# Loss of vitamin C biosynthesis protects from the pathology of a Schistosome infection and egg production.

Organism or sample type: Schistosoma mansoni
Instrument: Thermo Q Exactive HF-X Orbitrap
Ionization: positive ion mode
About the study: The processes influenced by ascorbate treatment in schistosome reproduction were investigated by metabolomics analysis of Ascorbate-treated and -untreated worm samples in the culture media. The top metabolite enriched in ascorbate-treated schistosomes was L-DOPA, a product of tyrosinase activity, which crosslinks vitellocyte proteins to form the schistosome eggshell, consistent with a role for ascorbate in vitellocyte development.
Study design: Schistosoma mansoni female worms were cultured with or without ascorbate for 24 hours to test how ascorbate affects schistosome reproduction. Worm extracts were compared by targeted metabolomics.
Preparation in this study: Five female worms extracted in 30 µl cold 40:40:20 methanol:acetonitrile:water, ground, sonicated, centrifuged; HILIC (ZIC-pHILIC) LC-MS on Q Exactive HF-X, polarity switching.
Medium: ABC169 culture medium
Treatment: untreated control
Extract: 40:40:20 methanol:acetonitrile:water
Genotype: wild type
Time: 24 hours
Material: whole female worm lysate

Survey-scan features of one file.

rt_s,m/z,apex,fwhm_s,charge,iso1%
67,139.111,2.6e6,11,-,-
67,135.116,2.6e6,9,-,-
67,149.132,2.6e6,5,-,-
67,460.149,2.6e6,10,-,-
68,109.101,4.5e7,12,1,5
68,300.180,1.4e7,12,1,21
68,832.583,1.3e7,12,1,54
68,243.182,7.0e6,9,-,-
68,330.190,6.2e6,10,1,19
68,121.101,5.7e6,10,-,-
68,860.614,5.6e6,14,-,-
68,127.111,5.4e6,11,-,-
68,599.388,5.2e6,11,1,47
68,125.096,5.0e6,14,-,-
68,830.566,4.5e6,12,1,52
68,463.249,4.2e6,7,-,-
68,618.404,3.8e6,11,-,-
68,84.081,3.5e6,14,-,-
68,662.430,3.4e6,10,-,-
68,99.044,3.4e6,11,-,-
68,401.158,3.0e6,15,-,-
68,167.106,3.0e6,11,-,-
68,250.190,2.8e6,6,-,-
68,119.085,2.6e6,6,-,-
69,806.567,5.3e7,14,-,-
69,254.174,3.1e7,12,1,14
69,780.551,1.3e7,12,-,-
69,424.319,8.7e6,11,1,29
69,223.153,5.9e6,9,-,-
69,374.216,4.3e6,12,-,-
69,574.378,4.3e6,7,-,-
69,352.305,4.1e6,12,-,-
69,804.550,3.9e6,12,1,51
69,115.075,3.9e6,12,-,-
69,440.356,3.4e6,8,-,-
69,754.536,3.3e6,11,1,39
69,713.420,3.0e6,11,1,46
69,225.394,2.9e6,7,-,-
69,441.412,2.8e6,10,-,-
69,706.456,2.7e6,9,-,-
69,226.216,2.7e6,14,-,-
70,316.211,6.7e8,12,1,13
70,240.180,4.8e7,9,1,9
70,416.227,1.5e7,8,1,27
70,284.206,8.6e6,10,1,14
70,283.117,6.7e6,12,1,17
70,245.135,4.0e6,7,-,-
70,243.684,3.7e6,7,-,-
70,376.232,3.7e6,10,-,-
70,335.278,3.6e6,12,-,-
70,99.080,3.2e6,14,-,-
70,211.132,3.2e6,10,-,-
70,199.132,3.1e6,9,-,-
70,103.075,2.8e6,5,-,-
72,388.232,2.8e6,9,-,-
73,123.080,1.5e7,12,-,-
73,768.588,3.7e6,12,-,-
73,155.106,3.0e6,15,-,-
74,782.568,1.9e8,11,1,42
74,810.599,8.8e7,12,1,51
74,760.583,7.9e7,11,1,42
74,808.583,6.4e7,14,1,50
74,758.568,2.9e7,12,1,54
74,167.089,2.8e7,10,1,5
74,834.599,2.7e7,14,1,59
74,138.054,2.6e7,11,-,-
74,807.570,2.6e7,12,-,-
74,836.614,2.5e7,14,1,46
74,732.551,2.3e7,11,1,39
74,788.613,1.4e7,10,1,46
74,216.122,1.3e7,7,-,-
74,838.629,1.1e7,12,1,51
74,102.091,1.1e7,11,-,-
74,184.169,8.8e6,11,1,10
74,734.567,8.5e6,10,1,44
74,255.158,7.7e6,6,-,-
74,485.357,7.1e6,10,-,-
74,781.555,6.8e6,11,-,-
74,744.587,6.1e6,11,1,61
74,706.536,5.8e6,11,1,47
74,746.568,5.8e6,11,1,46
74,862.630,5.3e6,12,1,55
74,768.551,5.0e6,10,-,-
74,746.604,4.7e6,10,1,46
74,796.583,4.3e6,11,1,70
74,316.200,4.3e6,11,-,-
74,166.090,3.9e6,11,-,-
74,202.107,3.8e6,8,-,-
74,268.263,3.6e6,15,-,-
74,861.617,3.2e6,12,-,-
74,228.195,2.8e6,10,-,-
74,756.551,2.7e6,11,-,-
74,856.582,2.7e6,11,-,-
75,786.599,2.9e7,11,1,51
75,207.112,1.7e7,11,1,13
75,602.373,7.3e6,6,1,35
75,558.347,6.7e6,7,-,-
75,646.399,5.2e6,7,1,39
75,186.112,4.5e6,7,-,-
75,142.122,4.0e6,10,-,-
75,272.185,3.3e6,8,-,-
75,772.618,3.2e6,11,-,-
75,166.089,3.2e6,7,-,-
75,302.159,3.1e6,9,-,-
75,690.425,3.0e6,5,-,-
75,770.604,2.8e6,9,1,53
76,288.289,1.9e7,9,1,14
76,476.305,1.7e7,6,1,19
76,701.557,1.5e7,6,1,38
76,520.331,1.1e7,5,1,19
76,564.357,7.0e6,6,-,-
76,316.320,6.5e6,10,-,-
76,212.200,5.7e6,12,-,-
76,244.154,4.4e6,5,-,-
76,729.588,4.2e6,6,1,45
76,755.605,3.5e6,6,1,64
76,132.101,3.5e6,7,-,-
76,209.138,3.5e6,5,-,-
76,514.321,3.2e6,6,-,-
76,86.096,3.0e6,7,-,-
76,244.190,2.9e6,10,-,-
76,783.634,2.8e6,9,1,58
77,166.086,4.9e8,11,-,-
77,128.107,1.1e8,3,-,-
77,216.195,3.9e7,5,-,-
77,388.253,3.7e7,5,1,17
77,344.227,3.4e7,5,-,-
77,230.247,3.1e7,3,1,10
77,432.279,2.6e7,5,1,18
77,258.279,1.7e7,5,-,-
77,300.201,1.5e7,5,-,-
77,283.174,1.4e7,3,-,-
77,122.096,1.2e7,7,-,-
77,327.200,1.0e7,5,-,-
77,371.226,8.5e6,5,-,-
77,184.073,8.1e6,9,-,-
77,552.401,7.3e6,6,-,-
77,578.416,7.0e6,6,-,-
77,170.117,5.9e6,5,-,-
77,158.117,5.4e6,6,-,-
77,203.138,5.0e6,3,-,-
77,165.031,4.8e6,5,-,-
77,675.541,3.9e6,6,-,-
77,608.463,3.4e6,6,-,-
77,237.122,3.2e6,5,-,-
77,186.148,3.2e6,5,-,-
77,202.143,3.2e6,6,-,-
77,721.583,3.1e6,5,-,-
77,606.448,2.9e6,5,-,-
77,120.080,2.9e6,6,-,-
77,108.080,2.7e6,3,-,-
78,524.370,2.4e8,6,1,23
78,496.339,2.3e8,6,1,19
78,522.354,7.1e7,6,1,24
78,160.042,2.6e7,5,-,-
78,550.385,2.4e7,6,1,31
78,140.107,2.1e7,6,-,-
78,335.105,1.8e7,5,1,14
78,239.148,1.7e7,5,1,12
78,544.338,1.6e7,5,1,21
78,176.070,1.4e7,5,-,-
78,548.369,8.1e6,6,1,40
78,508.375,8.0e6,7,1,29
78,546.353,7.5e6,5,-,-
78,172.133,7.1e6,6,-,-
78,572.369,7.0e6,5,-,-
78,256.175,6.9e6,3,-,-
78,195.122,6.9e6,7,-,-
78,480.343,6.8e6,6,1,32
78,570.354,6.8e6,5,1,29
78,510.354,5.8e6,5,1,28
78,466.329,5.2e6,5,-,-
78,494.322,4.7e6,6,-,-
78,111.116,4.4e6,6,-,-
78,508.339,3.8e6,5,-,-
78,464.313,3.7e6,6,-,-
78,279.169,3.4e6,6,-,-
78,568.339,3.3e6,6,-,-
79,520.339,1.4e7,5,-,-
79,438.296,1.0e7,5,1,15
79,482.323,8.6e6,6,-,-
79,302.195,8.4e6,5,-,-
79,482.359,5.2e6,5,-,-
79,208.154,3.2e6,5,-,-
79,510.390,2.9e6,5,-,-
81,114.091,2.8e6,10,-,-
83,123.055,4.9e7,9,-,-
83,235.118,4.3e6,14,-,-
89,171.112,2.7e6,16,-,-
90,134.117,6.3e6,10,-,-
95,118.086,2.6e7,7,-,-
104,138.055,4.8e6,5,-,-
108,118.086,2.5e8,5,-,-
111,119.089,1.8e7,10,-,-
116,128.107,8.3e7,8,1,4
116,140.068,4.6e6,19,1,5
117,118.086,4.1e8,11,1,4
117,212.095,2.7e7,34,1,5
117,144.982,7.8e6,10,1,5
117,156.042,2.8e6,22,-,-
